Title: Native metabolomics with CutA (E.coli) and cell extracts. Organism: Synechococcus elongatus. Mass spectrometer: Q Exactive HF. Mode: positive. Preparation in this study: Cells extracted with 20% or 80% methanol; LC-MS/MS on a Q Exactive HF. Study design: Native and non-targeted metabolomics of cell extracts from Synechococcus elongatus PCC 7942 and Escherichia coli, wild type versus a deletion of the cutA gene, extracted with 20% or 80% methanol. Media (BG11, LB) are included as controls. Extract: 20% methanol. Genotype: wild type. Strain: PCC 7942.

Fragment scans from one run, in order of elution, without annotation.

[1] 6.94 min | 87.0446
53.0028 8.1
55.0549 9.9
56.9655 49.5
59.0497 16.3
67.0548 3.3
69.0705 100.0
75.0104 4.7
84.0155 6.9
87.0445 92.2

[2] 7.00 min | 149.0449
65.0394 10.2
73.0474 48.9
75.0266 26.1
91.0578 100.0
93.0368 41.7
107.0867 9.2
121.0286 53.4
121.0378 12.3
149.0447 62.2

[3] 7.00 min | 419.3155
57.0706 56.4
71.0862 100.0
85.1017 50.9
149.0234 83.6

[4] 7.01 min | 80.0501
51.6156 2.6
53.0029 63.4
53.4490 2.8
53.9981 12.0
67.8720 2.7
68.5683 2.6
80.0500 100.0

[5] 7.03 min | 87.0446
53.0030 4.7
55.0549 10.3
56.9655 46.4
59.0499 15.2
59.9311 3.5
69.0705 100.0
84.0155 9.2
87.0446 85.1

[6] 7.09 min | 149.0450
62.0575 8.0
65.0394 21.6
73.0475 54.7
75.0267 26.8
91.0580 100.0
93.0373 53.4
93.0699 10.3
121.0286 57.8
121.0389 18.5
149.0446 47.2

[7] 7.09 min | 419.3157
57.0706 47.4
59.9298 3.5
60.0559 3.7
71.0862 100.0
85.1017 53.3
149.0234 95.5
153.8199 3.6
329.7452 4.0
383.0241 3.6

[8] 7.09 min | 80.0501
52.6840 3.1
53.0029 66.0
53.9982 10.6
71.7516 3.0
80.0500 100.0

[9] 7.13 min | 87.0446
53.0029 9.9
55.0549 10.7
56.9655 44.9
59.0498 17.2
69.0705 100.0
75.0104 4.3
84.0155 6.7
87.0446 97.5

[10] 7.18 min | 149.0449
65.0391 21.0
73.0472 38.9
75.0264 30.2
91.0578 100.0
93.0373 46.5
112.9053 9.0
121.0285 39.0
149.0445 47.3

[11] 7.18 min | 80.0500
53.0029 69.8
53.9980 11.7
60.2581 2.8
80.0500 100.0

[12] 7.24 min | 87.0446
53.0027 5.5
55.0549 12.8
56.9654 46.3
59.0498 17.4
69.0704 100.0
75.0100 5.5
84.0154 5.5
87.0445 89.8

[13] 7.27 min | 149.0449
65.0393 13.1
73.0473 55.4
75.0267 37.9
91.0577 100.0
93.0374 56.1
93.0704 12.1
121.0288 60.8
121.0378 13.7
149.0445 67.7

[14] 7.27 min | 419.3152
57.0706 58.5
71.0862 100.0
85.1017 50.1
149.0233 95.5
205.8188 3.6
247.8921 3.6
250.2868 3.6
382.2458 3.5
403.1037 3.5

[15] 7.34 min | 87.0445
53.0028 6.0
55.0550 11.8
56.9654 49.4
59.0498 18.7
67.0550 3.2
69.0705 100.0
84.0152 9.3
87.0445 78.4

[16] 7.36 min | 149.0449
65.0391 19.5
73.0473 40.0
75.0267 30.0
76.0839 9.8
91.0579 100.0
93.0372 45.8
121.0287 48.9
149.0445 50.4

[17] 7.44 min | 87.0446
53.0029 9.4
55.0550 10.6
56.9655 44.3
59.0498 16.7
69.0705 100.0
84.0155 10.8
87.0446 97.0

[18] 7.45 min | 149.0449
63.8841 9.9
65.0391 19.0
70.9634 8.6
73.0475 46.2
75.0266 30.2
91.0579 100.0
93.0375 46.5
111.0447 12.9
121.0286 56.4
121.0392 16.1
136.8623 9.6
141.1651 11.3
149.0442 53.9

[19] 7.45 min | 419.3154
57.0706 51.2
71.0862 100.0
85.1017 44.6
110.9224 3.1
149.0233 83.4
167.0336 4.0

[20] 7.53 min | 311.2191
81.0707 5.7
159.1158 6.4
215.0919 5.0
222.9025 15.5
241.0568 5.3
311.2198 100.0

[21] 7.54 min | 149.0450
65.0392 24.9
73.0473 38.2
75.0267 23.1
91.0579 100.0
93.0378 51.3
121.0287 56.2
121.0378 11.7
149.0449 53.8

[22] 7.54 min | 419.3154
57.0706 46.2
71.0861 100.0
85.1017 53.3
149.0235 95.2
150.8826 3.3
314.2824 3.6

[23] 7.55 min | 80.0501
53.0029 68.7
53.9982 10.9
80.0501 100.0

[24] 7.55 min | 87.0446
53.0029 7.0
55.0550 11.4
56.9655 46.6
59.0498 18.0
69.0705 100.0
75.0103 5.4
84.0156 8.9
87.0446 90.5

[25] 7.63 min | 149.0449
51.9998 8.6
65.0393 24.4
73.0474 40.0
75.0265 22.6
91.0579 100.0
93.0367 36.2
93.0706 11.7
121.0287 63.5
121.0385 14.5
131.0490 9.1
149.0446 50.4

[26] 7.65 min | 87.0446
53.0030 6.8
55.0550 12.3
56.9655 51.6
59.0498 14.1
69.0705 100.0
75.0101 6.9
84.0155 8.7
87.0446 90.5

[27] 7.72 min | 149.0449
65.0392 30.7
71.0743 7.9
73.0473 33.6
75.0266 23.1
91.0579 84.6
93.0370 26.7
111.0444 8.0
121.0285 100.0
121.0393 21.5
149.0444 45.8

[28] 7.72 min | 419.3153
57.0706 53.2
71.0861 100.0
85.1017 54.4
144.8763 3.5
149.0234 98.0
150.1911 3.2
219.1009 4.2
282.1368 3.8
304.2555 3.9

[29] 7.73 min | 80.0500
53.0029 67.0
53.9981 12.0
70.9049 2.7
80.0500 100.0

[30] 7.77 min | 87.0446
53.0030 7.9
55.0549 10.0
56.9655 52.0
59.0498 14.0
69.0705 100.0
75.0104 4.6
84.0157 12.3
87.0446 96.0

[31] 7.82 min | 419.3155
57.0706 53.5
71.0861 100.0
72.9953 3.1
85.1016 47.9
139.8803 3.0
149.0234 77.8
235.2625 3.1

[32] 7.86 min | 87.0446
53.0029 5.4
55.0549 12.6
56.9655 47.5
59.0499 14.9
69.0705 100.0
75.0103 3.2
84.0155 9.3
87.0446 82.9

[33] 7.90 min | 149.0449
52.0102 9.4
65.0391 21.7
72.1033 8.4
73.0476 44.7
75.0267 30.4
91.0578 100.0
93.0368 42.1
121.0285 58.3
121.0388 18.5
125.9792 11.9
132.8832 10.4
149.0442 53.3

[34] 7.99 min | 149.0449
65.0392 13.1
73.0473 33.3
75.0268 23.9
86.0668 8.8
91.0578 100.0
93.0372 49.3
121.0283 51.7
121.0386 16.9
121.0650 10.7
149.0439 41.7

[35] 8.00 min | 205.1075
153.0035 15.1
155.0190 23.3
171.0139 100.0
179.0549 3.7
197.0657 16.9

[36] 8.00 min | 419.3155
57.0706 54.1
67.0645 3.5
71.0862 96.1
85.1015 57.6
105.0752 3.1
149.0233 100.0

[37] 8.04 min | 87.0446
53.0028 9.3
55.0548 10.5
56.9654 50.2
59.0497 19.0
69.0705 100.0
75.0101 7.3
84.0152 9.9
87.0445 92.4

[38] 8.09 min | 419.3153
57.0705 51.4
71.0862 100.0
74.9169 4.2
85.1016 52.7
149.0234 86.8
360.9191 4.2
378.1412 3.9

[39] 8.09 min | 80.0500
53.0029 59.9
53.9981 11.8
60.0608 2.7
63.9274 3.0
80.0500 100.0

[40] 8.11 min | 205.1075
153.0033 12.0
155.0191 22.9
171.0140 100.0
197.0659 17.8

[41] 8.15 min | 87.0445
53.0029 9.2
55.0549 12.3
56.9654 56.4
57.0342 3.7
59.0498 15.8
69.0705 100.0
75.0101 3.8
84.0154 5.5
87.0445 91.1

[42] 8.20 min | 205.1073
153.0035 10.9
155.0191 23.5
171.0139 100.0
197.0656 22.5

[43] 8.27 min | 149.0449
65.0394 15.7
73.0473 36.5
75.0268 21.5
91.0578 100.0
93.0372 46.1
121.0287 40.7
121.0378 8.7
149.0442 51.5

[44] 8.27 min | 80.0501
51.9612 2.8
52.0189 2.9
53.0029 60.9
53.9981 14.5
80.0500 100.0

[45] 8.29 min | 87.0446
53.0029 7.0
55.0549 11.8
56.9655 45.6
59.0498 23.2
69.0705 100.0
75.0104 4.5
84.0154 8.4
87.0445 92.0

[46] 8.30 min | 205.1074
153.0032 11.8
155.0192 22.1
171.0140 100.0
179.0553 3.7
197.0657 16.3

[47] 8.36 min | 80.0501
53.0029 52.6
53.9982 11.4
76.0421 2.5
80.0500 100.0

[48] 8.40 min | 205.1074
153.0035 11.0
155.0191 24.2
171.0139 100.0
197.0663 19.6

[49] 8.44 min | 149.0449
65.0392 32.2
73.0475 51.1
75.0266 32.3
91.0579 100.0
93.0376 51.7
111.0446 13.6
112.9415 10.8
121.0287 59.9
121.0374 13.3
149.0451 61.4

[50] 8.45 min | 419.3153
57.0706 51.1
71.0862 100.0
85.1018 50.1
127.9585 3.8
145.1124 3.3
149.0233 85.3

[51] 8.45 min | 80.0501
53.0029 63.1
53.0391 2.9
53.9980 11.0
65.9107 2.8
80.0500 100.0

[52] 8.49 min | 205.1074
153.0035 12.0
155.0190 21.8
171.0139 100.0
197.0658 20.5

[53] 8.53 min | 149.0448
61.9970 4.0
65.0392 34.2
73.0474 20.8
75.0270 8.6
91.0578 40.0
93.0342 12.2
93.0375 9.3
98.0366 4.3
111.0442 13.2
121.0286 100.0
121.0396 20.8
149.0434 25.2

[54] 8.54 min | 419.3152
57.0706 47.7
71.0862 100.0
85.1016 44.6
149.0233 85.9
383.0835 4.3

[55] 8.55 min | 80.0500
53.0029 67.8
53.9981 11.7
66.5006 2.4
68.3486 2.8
80.0500 100.0

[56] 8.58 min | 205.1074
153.0035 9.9
155.0190 22.8
171.0139 100.0
197.0660 16.7

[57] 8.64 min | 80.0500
53.0029 67.1
53.0392 2.8
53.9983 11.8
80.0500 100.0

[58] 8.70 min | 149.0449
65.0391 28.8
73.0472 33.4
75.0267 21.5
91.0578 100.0
93.0367 34.8
93.0692 11.7
107.0851 8.7
111.0437 12.1
121.0285 77.5
121.0388 15.1
149.0443 60.9

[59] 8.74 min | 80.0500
51.3525 2.4
51.7476 2.3
53.0029 65.1
53.9982 12.0
80.0500 100.0

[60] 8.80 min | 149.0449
53.0733 8.2
65.0392 29.7
73.0473 30.4
75.0268 32.2
91.0580 100.0
93.0367 38.7
102.8608 11.2
107.0857 15.3
121.0284 56.3
121.0388 20.6
149.0448 44.9
